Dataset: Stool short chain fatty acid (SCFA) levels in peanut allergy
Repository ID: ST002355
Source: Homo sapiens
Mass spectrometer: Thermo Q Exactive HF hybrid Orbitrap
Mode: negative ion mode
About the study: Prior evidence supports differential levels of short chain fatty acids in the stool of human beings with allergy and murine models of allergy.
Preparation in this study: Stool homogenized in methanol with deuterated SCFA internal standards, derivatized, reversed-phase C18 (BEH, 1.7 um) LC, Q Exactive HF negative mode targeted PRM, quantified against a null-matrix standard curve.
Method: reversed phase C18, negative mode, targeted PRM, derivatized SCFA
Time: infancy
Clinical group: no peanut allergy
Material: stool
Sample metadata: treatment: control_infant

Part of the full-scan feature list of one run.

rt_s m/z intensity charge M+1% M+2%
322 288.9530 3.9e3 - - -
323 331.1087 5.8e3 - - -
323 171.8310 5.1e3 - - -
323 240.9025 4.6e3 - - -
323 267.0461 4.6e3 - - -
323 307.8747 4.5e3 - - -
323 259.0134 3.9e3 - - -
323 248.9092 5.2e3 - - -
323 238.0828 5.0e3 - - -
323 204.9363 4.3e3 - - -
323 235.9903 1.1e4 - - -
323 298.9406 4.3e3 - - -
323 265.0941 2.0e4 - - -
323 379.0870 1.1e4 - - -
323 174.9961 7.2e3 - - -
323 159.8684 4.4e3 - - -
323 255.8815 4.4e3 - - -
323 216.9089 4.4e3 - - -
323 283.0867 3.9e3 - - -
323 159.9642 3.8e3 - - -
324 196.9462 1.5e4 - - -
324 327.8592 5.1e3 - - -
324 240.1259 5.0e3 - - -
324 164.9284 4.7e3 - - -
324 164.0456 4.0e3 - - -
324 264.9091 3.8e3 - - -
324 166.9258 1.0e4 - - -
324 290.0530 7.0e3 - - -
324 230.8995 5.6e3 - - -
324 215.9260 4.5e3 - - -
324 263.8892 4.0e3 - - -
325 182.9207 5.5e3 - - -
325 194.9879 4.4e3 - - -
325 226.9003 4.6e3 - - -
326 237.8972 7.7e3 - - -
326 283.9540 5.1e3 - - -
326 329.9370 4.2e3 - - -
326 342.9474 3.9e3 - - -
326 328.8943 4.1e3 - - -
326 223.0469 6.0e3 - - -
326 187.9336 4.8e3 - - -
326 249.9184 3.7e3 - - -
327 198.9221 1.4e4 - - -
327 218.9629 4.3e3 - - -
327 193.9260 4.0e3 - - -
327 204.9363 3.9e3 - - -
327 182.9765 1.1e4 - - -
328 174.9960 7.3e3 - - -
328 194.9363 4.0e3 - - -
328 213.9820 3.8e3 - - -
328 296.8901 6.0e3 - - -
328 288.9530 4.1e3 - - -
329 164.0456 4.6e3 - - -
329 430.9281 3.9e3 - - -
329 207.0116 8.1e3 - - -
329 322.0444 7.8e3 - - -
329 323.9090 5.1e3 - - -
329 436.9775 1.1e4 - - -
329 166.9260 8.9e3 - - -
329 324.9535 7.3e3 - - -
329 436.8769 5.7e3 - - -
329 354.0256 5.5e3 - - -
329 492.8055 4.9e3 - - -
329 180.0828 4.1e3 - - -
329 225.0643 1.6e4 - - -
329 360.0426 1.3e4 - - -
329 323.9639 1.0e4 - - -
329 168.9229 5.3e3 - - -
329 199.0969 4.6e3 - - -
329 171.0191 4.6e3 - - -
329 402.8987 4.0e3 - - -
330 294.1096 1.6e4 - - -
330 321.9661 1.2e4 - - -
330 322.0350 6.8e3 - - -
330 282.0262 5.9e3 - - -
330 187.0604 4.6e3 - - -
330 318.8748 4.5e3 - - -
330 462.8790 4.5e3 - - -
330 154.0136 4.3e3 - - -
330 433.8365 4.2e3 - - -
330 186.1128 4.0e3 - - -
330 180.9226 7.4e3 - - -
330 218.9698 4.9e3 - - -
330 303.9374 3.7e3 - - -
330 152.0455 5.7e3 - - -
330 186.0011 4.6e3 - - -
330 385.8736 3.9e3 - - -
330 311.8519 3.7e3 - - -
331 316.8872 6.6e3 - - -
331 219.9307 6.2e3 - - -
331 226.9000 4.2e3 - - -
331 257.9084 4.2e3 - - -
331 334.8805 4.0e3 - - -
331 360.1049 1.3e4 - - -
331 206.0565 4.8e3 - - -
331 221.8001 4.1e3 - - -
331 184.8955 3.9e3 - - -
331 181.0153 5.8e3 - - -
331 255.9216 5.8e3 - - -
331 196.9462 1.7e4 - - -
331 235.9900 1.2e4 - - -
331 174.9963 7.4e3 - - -
331 392.9514 6.8e3 - - -
331 489.8708 5.4e3 - - -
331 277.9356 4.8e3 - - -
331 194.9458 4.7e3 - - -
331 155.9304 4.3e3 - - -
332 161.0447 5.3e3 - - -
332 398.8865 5.2e3 - - -
332 201.0762 3.9e3 - - -
332 195.0631 7.5e3 - - -
332 438.8735 5.0e3 - - -
332 336.8906 4.4e3 - - -
332 181.9166 4.3e3 - - -
332 157.0860 4.3e3 - - -
332 181.0496 7.4e3 - - -
332 468.8965 6.4e3 - - -
332 168.9229 4.1e3 - - -
332 151.0390 5.9e3 - - -
332 294.9852 4.0e3 - - -
332 245.1028 4.0e3 - - -
332 356.8877 3.9e3 - - -
333 352.1262 8.2e3 - - -
333 180.8120 4.5e3 - - -
333 244.8878 4.2e3 - - -
333 162.9814 3.8e3 - - -
333 306.1206 2.4e4 - - -
333 179.0342 4.8e3 - - -
333 193.9260 4.5e3 - - -
333 277.9398 1.0e4 - - -
333 280.9271 7.6e3 - - -
333 354.8956 6.3e3 - - -
333 324.9637 5.3e3 - - -
333 160.9144 4.7e3 - - -
334 213.8871 4.6e3 - - -
334 196.9461 1.5e4 - - -
334 181.0376 1.4e4 - - -
334 182.0448 8.6e3 - - -
334 340.8859 4.5e3 - - -
334 278.0182 4.2e3 - - -
334 268.9069 3.8e3 - - -
334 255.8815 3.8e3 - - -
334 226.8995 3.8e3 - - -
334 256.9203 4.1e3 - - -
335 235.9899 1.1e4 - - -
335 180.0836 9.7e3 - - -
335 393.1028 4.9e3 - - -
335 410.0194 8.8e3 - - -
335 174.9961 7.0e3 - - -
335 279.9376 6.3e3 - - -
335 164.0343 4.1e3 - - -
335 372.0117 9.2e3 - - -
335 279.1097 6.8e3 - - -
335 210.9493 4.3e3 - - -
336 337.0402 2.0e4 - - -
336 442.9904 1.7e4 - - -
336 360.1049 7.1e3 - - -
336 404.0024 6.3e3 - - -
336 492.9730 4.6e3 - - -
336 328.8942 3.9e3 - - -
336 316.8745 3.8e3 - - -
336 213.0221 3.8e3 - - -
336 418.9670 1.5e4 - - -
336 366.0553 1.4e4 - - -
336 314.0993 1.2e4 - - -
336 456.0249 1.2e4 - - -
336 372.0212 8.7e3 - - -
336 464.9722 6.3e3 - - -
336 316.0609 4.9e3 - - -
336 336.0150 4.6e3 - - -
336 336.8905 4.5e3 - - -
336 290.0363 4.3e3 - - -
336 280.9192 4.2e3 - - -
336 207.9755 4.1e3 - - -
336 391.9805 3.9e3 - - -
336 366.0427 3.8e3 - - -
336 382.0204 1.8e4 - - -
336 234.0518 1.7e4 - - -
336 351.9876 1.3e4 - - -
336 350.0393 1.2e4 - - -
336 378.0085 1.1e4 - - -
336 486.9544 7.7e3 - - -
336 428.0921 7.7e3 - - -
336 464.8783 4.0e3 - - -
336 288.0393 1.3e4 - - -
336 450.0079 6.5e3 - - -
336 289.8853 4.7e3 - - -
336 350.9795 4.6e3 - - -
336 336.0239 4.0e3 - - -
337 396.9849 2.0e4 - - -
337 315.0583 1.2e4 - - -
337 350.0299 1.7e4 - - -
337 206.0565 1.1e4 - - -
337 235.8608 1.1e4 - - -
337 240.9025 5.2e3 - - -
337 155.9304 4.6e3 - - -
337 213.9820 4.0e3 - - -
337 176.8833 5.1e3 - - -
338 252.1350 8.2e3 - - -
338 295.8815 4.8e3 - - -
338 375.1421 1.6e4 - - -
338 443.1297 5.2e3 - - -
338 324.9424 4.2e3 - - -
338 329.1366 2.2e4 - - -
338 196.9462 1.6e4 - - -
338 179.0341 4.8e3 - - -
338 319.9834 4.1e3 - - -
338 318.8747 4.1e3 - - -
338 393.8494 3.8e3 - - -
338 298.9409 3.7e3 - - -
338 166.9258 8.3e3 - - -
338 222.9832 4.5e3 - - -
338 255.8815 4.4e3 - - -
338 186.1127 4.4e3 - - -
338 342.9474 4.4e3 - - -
338 267.0461 4.1e3 - - -
338 187.0604 4.0e3 - - -
339 436.8769 6.2e3 - - -
339 387.1144 4.3e3 - - -
339 283.0644 3.9e3 - - -
339 249.9185 3.8e3 - - -
339 377.8438 3.9e3 - - -
339 382.0867 2.3e4 - - -
339 181.0154 5.8e3 - - -
339 185.0059 5.4e3 - - -
339 343.8934 5.3e3 - - -
339 222.8987 4.8e3 - - -
339 360.0950 4.6e3 - - -
339 303.9318 4.2e3 - - -
339 294.9850 4.2e3 - - -
339 257.9084 3.7e3 - - -
340 308.9161 1.1e4 - - -
340 336.0813 5.8e3 - - -
340 406.1004 5.1e3 - - -
340 231.8709 5.0e3 - - -
340 166.9069 4.7e3 - - -
340 433.8365 4.6e3 - - -
340 193.9262 3.7e3 - - -
340 346.1155 8.3e3 - - -
340 352.0761 5.1e3 - - -
340 274.9601 3.8e3 - - -
341 220.9653 8.6e3 - - -
341 244.9475 5.8e3 - - -
341 323.9091 5.5e3 - - -
341 402.8986 4.3e3 - - -
341 254.9054 4.2e3 - - -
341 164.0456 4.1e3 - - -
341 271.0645 9.3e3 - - -
341 273.0630 8.3e3 - - -
342 227.0380 1.2e4 - - -
342 227.9663 1.0e4 - - -
342 320.8908 6.2e3 - - -
342 214.1068 5.1e3 - - -
342 285.9267 4.7e3 - - -
342 270.1255 2.2e4 - - -
342 283.9539 5.2e3 - - -
342 237.9073 4.7e3 - - -
342 288.9722 8.3e3 - - -
342 323.9376 7.5e3 - - -
342 320.8861 6.2e3 - - -
342 452.0665 7.3e3 - - -
342 290.8985 6.1e3 - - -
343 176.8164 1.5e4 - - -
343 175.9678 6.9e3 - - -
343 468.8964 6.2e3 - - -
343 240.9284 2.2e4 - - -
343 222.9106 1.3e4 - - -
343 372.9016 1.2e4 - - -
343 180.9300 7.8e3 - - -
343 248.8996 1.2e4 - - -
343 176.0456 1.2e4 - - -
343 235.9902 1.2e4 - - -
344 305.9933 2.4e4 - - -
344 300.9021 2.0e4 - - -
344 450.0710 2.0e4 - - -
344 333.9664 1.7e4 - - -
344 456.0731 2.0e4 - - -
344 322.9040 1.3e4 - - -
344 433.8712 1.2e4 - - -
344 273.0920 1.5e4 - - -
344 300.9763 1.5e4 - - -
344 262.0035 9.1e3 - - -
344 176.9512 8.1e3 - - -
345 371.9826 2.1e4 - - -
345 433.1326 1.9e4 - - -
345 315.0116 1.8e4 - - -
345 411.0625 1.6e4 - - -
345 400.9090 1.1e4 - - -
345 369.9053 1.0e4 - - -
345 304.9137 2.3e4 - - -
345 329.1544 2.2e4 - - -
345 150.0185 1.7e4 - - -
345 307.0012 1.6e4 - - -
345 430.1141 1.3e4 - - -
345 235.8620 1.3e4 - - -
345 179.0645 1.2e4 - - -
345 337.8886 1.2e4 - - -
345 243.9466 1.7e4 - - -
345 448.0703 1.5e4 - - -
345 301.9841 1.5e4 - - -
345 366.9883 1.4e4 - - -
345 175.9678 1.0e4 - - -
345 174.9138 8.8e3 - - -
346 410.9888 2.4e4 - - -
346 291.9555 2.4e4 - - -
346 389.1215 2.1e4 - - -
346 347.9545 1.9e4 - - -
346 340.0026 1.5e4 - - -
346 241.0657 1.5e4 - - -
346 292.0244 1.5e4 - - -
346 407.9904 1.4e4 - - -
346 234.0492 2.1e4 - - -
346 266.0666 2.0e4 - - -
346 309.0475 1.6e4 - - -
346 162.0186 1.4e4 - - -
346 297.0005 1.4e4 - - -
346 338.0038 1.2e4 - - -
346 322.9136 1.2e4 - - -
346 300.9317 2.1e4 - - -
346 399.9568 1.9e4 - - -
346 225.0071 1.8e4 - - -
346 288.9002 1.7e4 - - -
346 394.8908 1.5e4 - - -
346 294.9427 1.5e4 - - -
346 313.1231 1.3e4 - - -
346 373.9809 1.3e4 - - -
346 194.7758 1.2e4 - - -
346 224.9209 1.1e4 - - -
346 289.0237 1.0e4 - - -
346 167.0770 9.3e3 - - -
347 295.9820 2.3e4 - - -
347 360.1313 1.5e4 - - -
347 279.9545 1.5e4 - - -
347 292.0938 1.4e4 - - -
347 157.8712 1.2e4 - - -
347 178.0581 1.0e4 - - -
347 174.9964 8.9e3 - - -
347 347.0842 1.7e4 - - -
347 252.9964 1.6e4 - - -
347 227.9814 1.6e4 - - -
347 188.9068 1.3e4 - - -
347 254.9261 1.2e4 - - -
347 166.9423 1.2e4 - - -
347 322.0624 2.0e4 - - -
347 199.8987 1.8e4 - - -
347 214.8786 1.6e4 - - -
347 328.9508 1.3e4 - - -
347 265.0304 1.1e4 - - -
348 293.9533 2.1e4 - - -
348 411.0624 1.5e4 - - -
348 188.9324 1.5e4 - - -
348 324.1199 1.4e4 - - -
348 164.0456 1.2e4 - - -
348 222.0880 1.2e4 - - -
348 301.9841 1.1e4 - - -
348 424.8180 9.5e3 - - -
348 310.9686 9.5e3 - - -
348 291.8743 9.4e3 - - -
348 324.8585 9.0e3 - - -
348 157.0495 1.2e4 - - -
348 433.8714 1.2e4 - - -
348 427.8581 1.0e4 - - -
348 257.9187 1.0e4 - - -
348 291.8835 1.3e4 - - -
348 223.9015 1.3e4 - - -
348 248.8868 8.9e3 - - -
348 248.9092 6.7e3 - - -
349 196.9461 1.5e4 - - -
349 164.9279 1.4e4 - - -
349 321.1202 1.2e4 - - -
349 332.0557 1.2e4 - - -
349 236.7586 1.1e4 - - -
349 225.9151 1.0e4 - - -
349 222.9106 1.0e4 - - -
349 196.9212 8.4e3 - - -
349 158.8921 6.3e3 - - -
349 236.9118 5.8e3 - - -
349 306.0672 5.6e3 - - -
349 222.9152 8.4e3 - - -
349 388.8912 6.4e3 - - -
349 215.0919 5.9e3 - - -
349 223.7979 4.5e3 - - -
350 488.8285 8.8e3 - - -
350 156.9243 8.2e3 - - -
350 172.9362 7.9e3 - - -
350 387.8753 7.4e3 - - -
350 166.0136 6.9e3 - - -
350 172.9288 5.7e3 - - -
350 182.9206 5.0e3 - - -
350 165.0547 2.6e4 - - -
350 157.8712 1.1e4 - - -
350 401.1707 1.0e4 - - -
350 337.8886 8.1e3 - - -
350 180.9228 7.9e3 - - -
350 277.0941 7.9e3 - - -
350 342.9473 6.3e3 - - -
350 155.0303 4.7e3 - - -
350 385.8736 4.3e3 - - -
350 377.8574 5.2e3 - - -
350 393.8495 5.0e3 - - -
